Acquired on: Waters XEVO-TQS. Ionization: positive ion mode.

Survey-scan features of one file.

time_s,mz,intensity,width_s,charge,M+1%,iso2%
101,207.516,8.3e6,33,-,-,-
101,300.171,8.0e6,14,-,-,-
101,300.043,6.8e6,14,-,-,-
101,207.836,5.2e6,12,-,-,-
101,111.331,4.8e6,14,-,-,-
101,280.770,4.2e6,18,-,-,-
101,195.541,3.6e6,22,-,-,-
101,148.666,3.4e6,24,-,-,-
101,281.090,3.0e6,14,-,-,-
101,225.061,2.5e6,12,-,-,-
101,112.997,2.5e6,16,-,-,-
103,146.873,6.6e7,114,-,-,-
103,206.812,1.2e7,35,-,-,-
103,194.837,7.1e6,24,-,-,-
103,194.965,6.4e6,39,-,-,-
103,195.221,6.2e6,37,-,-,-
103,147.578,5.4e6,82,-,-,-
103,195.477,5.4e6,33,-,-,-
103,113.701,3.8e6,14,-,-,-
103,207.900,3.4e6,8,-,-,-
103,171.464,3.0e6,16,-,-,-
103,182.030,2.9e6,14,-,-,-
105,298.378,7.3e6,10,-,-,-
105,194.773,7.3e6,27,-,-,-
105,195.157,6.3e6,41,-,-,-
105,114.277,4.4e6,57,-,-,-
107,297.930,1.6e7,6,-,-,-
107,298.250,1.2e7,10,-,-,-
107,298.058,1.1e7,10,-,-,-
107,298.122,9.5e6,10,-,-,-
107,148.410,3.3e6,37,-,-,-
107,177.227,3.1e6,27,-,-,-
109,147.450,2.0e7,92,-,-,-
109,344.415,1.6e7,16,-,-,-
109,344.223,1.6e7,10,-,-,-
109,327.128,1.6e7,10,-,-,-
109,344.479,1.5e7,10,-,-,-
109,344.159,1.5e7,10,-,-,-
109,327.448,1.5e7,10,-,-,-
109,343.903,1.4e7,8,-,-,-
109,344.351,1.4e7,8,-,-,-
109,327.000,1.4e7,8,-,-,-
109,344.095,1.4e7,10,-,-,-
109,326.936,1.4e7,8,-,-,-
109,344.031,1.3e7,14,-,-,-
109,327.192,1.3e7,8,-,-,-
109,327.320,1.3e7,16,-,-,-
109,343.967,1.3e7,10,-,-,-
109,327.064,1.3e7,10,-,-,-
109,327.256,1.3e7,8,-,-,-
109,326.871,1.2e7,16,-,-,-
109,344.543,1.2e7,18,-,-,-
109,343.839,1.2e7,14,-,-,-
109,327.384,1.2e7,10,-,-,-
109,327.576,1.2e7,10,-,-,-
109,344.607,1.1e7,8,-,-,-
109,326.807,1.1e7,14,-,-,-
109,344.287,1.1e7,12,-,-,-
109,327.512,1.1e7,10,-,-,-
109,344.671,1.1e7,8,-,-,-
109,343.775,1.1e7,14,-,-,-
109,326.743,9.6e6,8,-,-,-
109,147.834,6.9e6,96,-,-,-
109,344.736,6.0e6,27,-,-,-
109,147.706,5.6e6,86,-,-,-
109,143.992,4.0e6,20,-,-,-
109,208.348,3.8e6,16,-,-,-
109,160.834,3.5e6,20,-,-,-
109,222.308,3.4e6,18,-,-,-
111,145.080,1.2e8,120,-,-,-
111,146.745,6.8e7,110,-,-,-
111,275.135,2.4e7,10,-,-,-
111,275.007,2.4e7,6,-,-,-
111,275.327,2.3e7,6,-,-,-
111,275.071,2.2e7,12,-,-,-
111,275.199,2.2e7,16,-,-,-
111,274.943,2.1e7,14,-,-,-
111,275.391,2.1e7,6,-,-,-
111,274.879,2.1e7,10,-,-,-
111,275.455,2.1e7,6,-,-,-
111,275.519,1.9e7,6,-,-,-
111,319.188,1.7e7,6,-,-,-
111,207.132,1.6e7,37,-,-,-
111,319.124,1.4e7,6,-,-,-
111,274.815,1.4e7,12,-,-,-
111,319.252,1.4e7,10,-,-,-
111,318.996,1.3e7,6,-,-,-
111,319.060,1.2e7,10,-,-,-
111,318.868,1.2e7,8,-,-,-
111,319.444,1.2e7,10,-,-,-
111,318.932,1.1e7,8,-,-,-
111,275.647,1.0e7,10,-,-,-
111,275.711,9.8e6,10,-,-,-
111,319.700,6.0e6,8,-,-,-
111,148.026,5.4e6,88,-,-,-
111,148.218,5.1e6,51,-,-,-
111,220.963,3.3e6,16,-,-,-
111,160.706,2.9e6,12,-,-,-
111,207.644,2.8e6,31,-,-,-
113,145.144,1.2e8,116,-,-,-
113,147.065,6.9e7,112,-,-,-
113,146.809,6.4e7,114,-,-,-
113,146.425,2.7e7,84,-,-,-
113,144.376,2.4e7,90,-,-,-
113,207.004,1.5e7,37,-,-,-
113,146.297,1.2e7,116,-,-,-
113,188.113,8.5e6,16,-,-,-
113,148.346,4.1e6,90,-,-,-
113,208.284,3.9e6,29,-,-,-
113,281.282,3.3e6,69,-,-,-
113,222.436,3.0e6,20,-,-,-
113,88.085,2.8e6,16,-,-,-
115,144.632,1.2e8,112,-,-,-
115,144.568,1.0e8,112,-,-,-
115,146.617,6.0e7,110,-,-,-
115,145.465,3.3e7,114,-,-,-
115,146.361,1.5e7,88,-,-,-
115,207.324,1.4e7,37,-,-,-
115,145.849,1.1e7,98,-,-,-
115,146.169,1.0e7,92,-,-,-
115,145.593,9.1e6,98,-,-,-
115,192.148,6.0e6,14,-,-,-
115,192.276,5.6e6,16,-,-,-
115,237.420,5.6e6,37,-,-,-
115,117.992,5.1e6,20,-,-,-
115,147.642,4.8e6,153,-,-,-
115,192.404,4.7e6,12,-,-,-
115,192.212,4.6e6,12,-,-,-
115,193.941,4.5e6,18,-,-,-
115,192.083,4.2e6,8,-,-,-
115,295.561,4.2e6,18,-,-,-
115,237.036,4.1e6,29,-,-,-
115,192.340,4.0e6,12,-,-,-
115,122.731,3.9e6,14,-,-,-
115,179.020,3.9e6,22,-,-,-
115,191.955,3.7e6,16,-,-,-
115,198.999,3.5e6,16,-,-,-
115,236.716,3.4e6,8,-,-,-
115,237.292,3.3e6,71,-,-,-
117,145.016,1.3e8,116,-,-,-
117,144.952,1.3e8,116,-,-,-
117,144.696,1.2e8,114,-,-,-
117,144.760,1.2e8,114,-,-,-
117,145.336,9.6e7,112,-,-,-
117,144.504,9.3e7,92,-,-,-
117,146.937,7.2e7,96,-,-,-
117,147.130,6.8e7,96,-,-,-
117,388.402,2.5e7,14,-,-,-
117,388.146,2.5e7,8,-,-,-
117,388.466,2.3e7,14,-,-,-
117,388.210,2.3e7,14,-,-,-
117,387.954,2.2e7,14,-,-,-
117,388.338,2.2e7,8,-,-,-
117,388.274,2.2e7,14,-,-,-
117,388.018,2.2e7,8,-,-,-
117,304.333,2.1e7,6,-,-,-
117,388.082,2.0e7,8,-,-,-
117,387.762,1.9e7,10,-,-,-
117,304.141,1.9e7,8,-,-,-
117,387.826,1.9e7,14,-,-,-
117,387.890,1.9e7,16,-,-,-
117,388.530,1.8e7,8,-,-,-
117,388.594,1.8e7,14,-,-,-
117,145.529,1.7e7,86,-,-,-
117,388.658,1.7e7,14,-,-,-
117,388.722,1.4e7,16,-,-,-
117,388.787,1.3e7,6,-,-,-
117,388.851,1.2e7,12,-,-,-
117,371.179,1.0e7,16,-,-,-
117,146.105,1.0e7,102,-,-,-
117,387.698,9.6e6,14,-,-,-
117,370.923,8.6e6,12,-,-,-
117,145.657,8.5e6,98,-,-,-
117,371.115,8.4e6,12,-,-,-
117,371.307,8.2e6,16,-,-,-
117,371.243,8.0e6,12,-,-,-
117,371.051,8.0e6,16,-,-,-
117,371.435,7.8e6,12,-,-,-
117,371.371,6.9e6,18,-,-,-
117,370.859,6.5e6,12,-,-,-
117,370.795,6.2e6,10,-,-,-
117,370.987,6.1e6,12,-,-,-
117,237.484,5.9e6,80,-,-,-
117,237.100,5.3e6,18,-,-,-
117,147.962,5.0e6,116,-,-,-
117,237.356,4.9e6,20,-,-,-
117,371.499,4.4e6,14,-,-,-
117,237.228,4.3e6,10,-,-,-
117,178.572,4.1e6,47,-,-,-
117,236.908,4.0e6,18,-,-,-
117,236.972,3.8e6,37,-,-,-
117,208.028,3.7e6,33,-,-,-
117,236.844,3.4e6,24,-,-,-
117,236.651,3.0e6,12,-,-,-
119,145.208,1.2e8,112,-,-,-
119,146.681,6.0e7,96,-,-,-
119,145.400,5.9e7,116,-,-,-
119,144.440,5.7e7,96,-,-,-
119,147.386,3.7e7,90,-,-,-
119,234.154,1.8e7,90,-,-,-
119,206.940,1.8e7,35,-,-,-
119,207.068,1.7e7,41,-,-,-
119,207.260,1.4e7,35,-,-,-
119,147.770,5.8e6,98,-,-,-
119,147.898,5.3e6,124,-,-,-
119,129.903,3.3e6,14,-,-,-
119,118.312,2.9e6,10,-,-,-
119,280.898,2.9e6,33,-,-,-
121,145.272,1.1e8,114,-,-,-
121,147.001,6.6e7,112,-,-,-
121,234.282,1.7e7,63,-,-,-
121,235.435,1.2e7,88,-,-,-
121,238.124,6.0e6,77,-,-,-
121,118.248,3.8e6,22,-,-,-
121,324.695,2.5e6,16,-,-,-
123,147.194,6.1e7,114,-,-,-
123,238.316,5.0e6,80,-,-,-
123,192.019,3.8e6,22,-,-,-
123,293.576,3.7e6,22,-,-,-
123,235.243,3.6e6,22,-,-,-
125,146.489,4.3e7,114,-,-,-
125,476.181,2.1e7,10,-,-,-
125,432.132,2.1e7,8,-,-,-
125,476.245,2.0e7,12,-,-,-
125,476.373,1.9e7,14,-,-,-
125,476.309,1.8e7,12,-,-,-
125,475.861,1.8e7,12,-,-,-
125,432.452,1.8e7,10,-,-,-
125,432.068,1.8e7,16,-,-,-
125,476.501,1.8e7,14,-,-,-
125,476.757,1.8e7,10,-,-,-
125,475.925,1.7e7,10,-,-,-
125,476.565,1.6e7,12,-,-,-
125,206.876,1.6e7,39,-,-,-
125,431.876,1.6e7,8,-,-,-
125,432.388,1.6e7,14,-,-,-
125,432.004,1.6e7,12,-,-,-
125,431.940,1.5e7,16,-,-,-
125,431.812,1.4e7,14,-,-,-
125,475.797,1.4e7,12,-,-,-
125,432.580,1.3e7,12,-,-,-
125,432.516,1.3e7,16,-,-,-
125,431.748,1.1e7,12,-,-,-
125,432.644,1.1e7,14,-,-,-
125,145.721,1.0e7,80,-,-,-
125,431.684,5.2e6,14,-,-,-
125,194.069,4.9e6,41,-,-,-
125,224.165,4.8e6,14,-,-,-
125,433.157,4.0e6,10,-,-,-
125,208.092,3.9e6,31,-,-,-
125,150.075,3.7e6,8,-,-,-
125,176.971,3.6e6,18,-,-,-
125,223.845,3.3e6,10,-,-,-
125,208.156,2.9e6,14,-,-,-
127,146.553,4.7e7,112,-,-,-
127,206.748,1.4e7,35,-,-,-
127,233.514,1.4e7,90,-,-,-
127,476.821,1.3e7,12,-,-,-
127,207.196,1.3e7,37,-,-,-
127,206.684,1.3e7,37,-,-,-
127,206.619,1.1e7,35,-,-,-
127,207.452,1.0e7,39,-,-,-
127,475.733,8.6e6,10,-,-,-
127,206.555,7.4e6,35,-,-,-
127,148.154,5.0e6,116,-,-,-
127,234.795,4.1e6,18,-,-,-
127,130.159,3.8e6,14,-,-,-
127,129.775,3.0e6,18,-,-,-
127,281.474,2.9e6,20,-,-,-
127,177.035,2.5e6,8,-,-,-
129,145.913,9.7e6,102,-,-,-
129,430.467,9.4e6,8,-,-,-
129,225.061,7.8e6,14,-,-,-
129,224.997,7.2e6,12,-,-,-
129,172.488,3.7e6,20,-,-,-
129,194.581,3.1e6,33,-,-,-
132,476.437,2.0e7,12,-,-,-
132,233.898,2.0e7,88,-,-,-
132,476.053,1.9e7,12,-,-,-
132,476.117,1.9e7,10,-,-,-
132,233.770,1.7e7,96,-,-,-
132,475.989,1.7e7,12,-,-,-
132,234.218,1.6e7,98,-,-,-
132,146.041,1.2e7,100,-,-,-
132,146.233,1.1e7,92,-,-,-
132,145.785,1.0e7,86,-,-,-
132,237.804,6.7e6,49,-,-,-
132,194.005,4.6e6,24,-,-,-
132,108.898,4.4e6,12,-,-,-
132,109.346,4.2e6,16,-,-,-
132,194.261,4.2e6,22,-,-,-
132,150.203,4.2e6,14,-,-,-
132,235.051,3.7e6,20,-,-,-
132,194.645,3.7e6,27,-,-,-
132,193.876,3.7e6,16,-,-,-
132,216.929,3.7e6,41,-,-,-
132,233.322,3.6e6,59,-,-,-
132,193.812,3.6e6,27,-,-,-
132,108.642,2.6e6,12,-,-,-
134,147.258,5.5e7,114,-,-,-
134,148.987,1.3e7,14,-,-,-
134,148.923,1.1e7,10,-,-,-
134,148.730,9.4e6,12,-,-,-
134,148.859,9.4e6,14,-,-,-
134,149.243,9.4e6,12,-,-,-
134,149.051,9.2e6,14,-,-,-
134,148.794,9.1e6,16,-,-,-
134,148.666,9.0e6,16,-,-,-
134,233.386,8.5e6,67,-,-,-
134,149.115,8.5e6,14,-,-,-
134,237.676,8.1e6,67,-,-,-
134,149.307,7.7e6,14,-,-,-
134,237.996,7.6e6,73,-,-,-
134,148.602,6.7e6,27,-,-,-
134,149.371,6.6e6,14,-,-,-
134,216.609,6.4e6,12,-,-,-
134,217.313,5.3e6,33,-,-,-
134,216.801,5.0e6,29,-,-,-
134,109.218,5.0e6,20,-,-,-
134,148.474,4.9e6,10,-,-,-
134,238.380,4.7e6,41,-,-,-
134,148.538,4.6e6,10,-,-,-
134,217.185,4.6e6,47,-,-,-
134,194.197,4.6e6,29,-,-,-
134,172.424,4.5e6,10,-,-,-
134,217.249,4.2e6,22,-,-,-
134,216.865,4.1e6,18,-,-,-
134,216.737,4.1e6,10,-,-,-
134,182.094,3.6e6,31,-,-,-
134,217.441,3.3e6,12,-,-,-
134,88.213,2.9e6,10,-,-,-
136,147.322,4.8e7,112,-,-,-
136,215.969,9.5e6,8,-,-,-
136,216.097,8.6e6,8,-,-,-
136,215.905,7.5e6,6,-,-,-
136,216.417,7.1e6,8,-,-,-
136,216.033,7.0e6,12,-,-,-
136,216.289,6.4e6,12,-,-,-
136,237.932,6.0e6,102,-,-,-
136,216.673,5.3e6,14,-,-,-
136,148.090,5.3e6,73,-,-,-
136,195.221,4.0e6,57,-,-,-
136,108.834,3.7e6,29,-,-,-
136,181.005,3.6e6,59,-,-,-
136,193.941,3.5e6,14,-,-,-
136,223.204,3.5e6,29,-,-,-
136,88.085,3.3e6,35,-,-,-
136,324.759,2.8e6,29,-,-,-
136,177.099,2.8e6,24,-,-,-
138,453.132,2.9e7,10,-,-,-
138,453.196,2.7e7,14,-,-,-
138,453.388,2.6e7,14,-,-,-
138,453.516,2.6e7,14,-,-,-
138,452.940,2.5e7,14,-,-,-
138,453.645,2.4e7,10,-,-,-
138,453.580,2.2e7,16,-,-,-
138,453.773,1.8e7,10,-,-,-
138,145.977,9.5e6,94,-,-,-
138,238.188,7.4e6,67,-,-,-
138,237.868,7.1e6,73,-,-,-
138,172.104,6.9e6,20,-,-,-
138,172.040,5.7e6,29,-,-,-
138,171.912,5.6e6,14,-,-,-
138,108.962,5.3e6,24,-,-,-
138,238.252,5.1e6,84,-,-,-
138,109.026,5.0e6,18,-,-,-
138,171.976,5.0e6,18,-,-,-
138,171.784,4.8e6,14,-,-,-
138,171.656,4.4e6,20,-,-,-
138,172.360,4.3e6,10,-,-,-
138,108.770,4.0e6,14,-,-,-
138,281.154,3.4e6,29,-,-,-
138,194.837,2.9e6,29,-,-,-
138,180.877,2.8e6,16,-,-,-
140,233.834,2.0e7,80,-,-,-
140,233.706,1.9e7,88,-,-,-
140,234.090,1.9e7,88,-,-,-
140,233.642,1.8e7,82,-,-,-
140,233.578,1.7e7,84,-,-,-
140,235.627,1.7e7,102,-,-,-
140,234.346,1.3e7,73,-,-,-
140,233.450,1.3e7,80,-,-,-
140,235.371,9.6e6,61,-,-,-
140,235.307,6.0e6,73,-,-,-
140,238.060,6.0e6,102,-,-,-
140,172.168,5.8e6,22,-,-,-
140,217.121,4.3e6,27,-,-,-
140,234.987,3.9e6,53,-,-,-
140,216.993,3.8e6,27,-,-,-
140,234.923,3.8e6,53,-,-,-
140,234.538,3.7e6,39,-,-,-
140,195.157,3.7e6,43,-,-,-
140,278.337,3.4e6,12,-,-,-
140,235.115,3.1e6,59,-,-,-
140,180.941,3.1e6,14,-,-,-
140,326.679,2.8e6,27,-,-,-
142,234.026,1.9e7,96,-,-,-
142,235.563,1.6e7,92,-,-,-
142,234.410,8.3e6,84,-,-,-
142,295.369,8.1e6,31,-,-,-
